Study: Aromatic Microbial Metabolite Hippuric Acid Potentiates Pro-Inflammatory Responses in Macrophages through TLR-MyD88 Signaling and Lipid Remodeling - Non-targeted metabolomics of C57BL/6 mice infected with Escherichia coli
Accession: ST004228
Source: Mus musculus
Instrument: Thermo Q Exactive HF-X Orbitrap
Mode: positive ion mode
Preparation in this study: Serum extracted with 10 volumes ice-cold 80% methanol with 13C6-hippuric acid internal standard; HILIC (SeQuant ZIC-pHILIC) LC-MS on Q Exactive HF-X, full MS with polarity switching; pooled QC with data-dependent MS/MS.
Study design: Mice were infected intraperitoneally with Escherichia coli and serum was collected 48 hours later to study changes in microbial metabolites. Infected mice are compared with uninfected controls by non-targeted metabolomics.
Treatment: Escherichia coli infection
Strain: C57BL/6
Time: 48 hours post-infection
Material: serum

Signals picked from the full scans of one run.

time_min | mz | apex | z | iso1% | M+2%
10.74 | 98.9845 | 9.1e5 | - | - | -
10.74 | 625.3315 | 7.5e5 | - | - | -
10.74 | 375.1152 | 4.7e5 | - | - | -
10.74 | 713.4719 | 3.4e5 | - | - | -
10.74 | 713.5715 | 3.3e5 | - | - | -
10.74 | 212.0906 | 3.2e5 | - | - | -
10.74 | 713.5194 | 2.9e5 | - | - | -
10.74 | 680.3135 | 2.5e5 | - | - | -
10.74 | 681.1320 | 2.4e5 | - | - | -
10.76 | 625.0815 | 1.0e6 | - | - | -
10.76 | 650.2574 | 3.5e5 | - | - | -
10.76 | 681.1773 | 2.8e5 | - | - | -
10.76 | 560.0804 | 2.5e5 | - | - | -
10.78 | 714.6169 | 5.6e5 | - | - | -
10.80 | 682.1793 | 9.7e5 | - | - | -
10.80 | 205.1188 | 8.7e5 | - | - | -
10.80 | 624.9972 | 7.3e5 | - | - | -
10.80 | 651.4732 | 5.5e5 | - | - | -
10.82 | 652.2151 | 1.6e6 | - | - | -
10.82 | 714.4728 | 1.2e6 | - | - | -
10.82 | 600.2394 | 5.2e5 | - | - | -
10.82 | 600.1184 | 3.3e5 | - | - | -
10.82 | 682.3167 | 2.8e5 | - | - | -
10.83 | 713.4236 | 4.1e5 | - | - | -
10.83 | 623.4125 | 3.2e5 | - | - | -
10.83 | 623.4558 | 3.2e5 | - | - | -
10.83 | 649.7368 | 2.9e5 | - | - | -
10.85 | 651.5190 | 4.4e5 | - | - | -
10.85 | 651.6095 | 3.8e5 | - | - | -
10.85 | 238.0386 | 3.5e5 | - | - | -
10.85 | 305.0986 | 3.5e5 | - | - | -
10.85 | 683.9506 | 3.4e5 | - | - | -
10.85 | 649.7757 | 2.6e5 | - | - | -
10.87 | 681.9064 | 2.2e6 | - | - | -
10.87 | 681.9519 | 2.0e6 | - | - | -
10.87 | 681.9974 | 2.0e6 | - | - | -
10.87 | 600.1577 | 5.5e5 | - | - | -
10.87 | 682.2253 | 4.6e5 | 2 | 57 | -
10.87 | 600.1992 | 4.5e5 | - | - | -
10.87 | 650.3441 | 4.3e5 | - | - | -
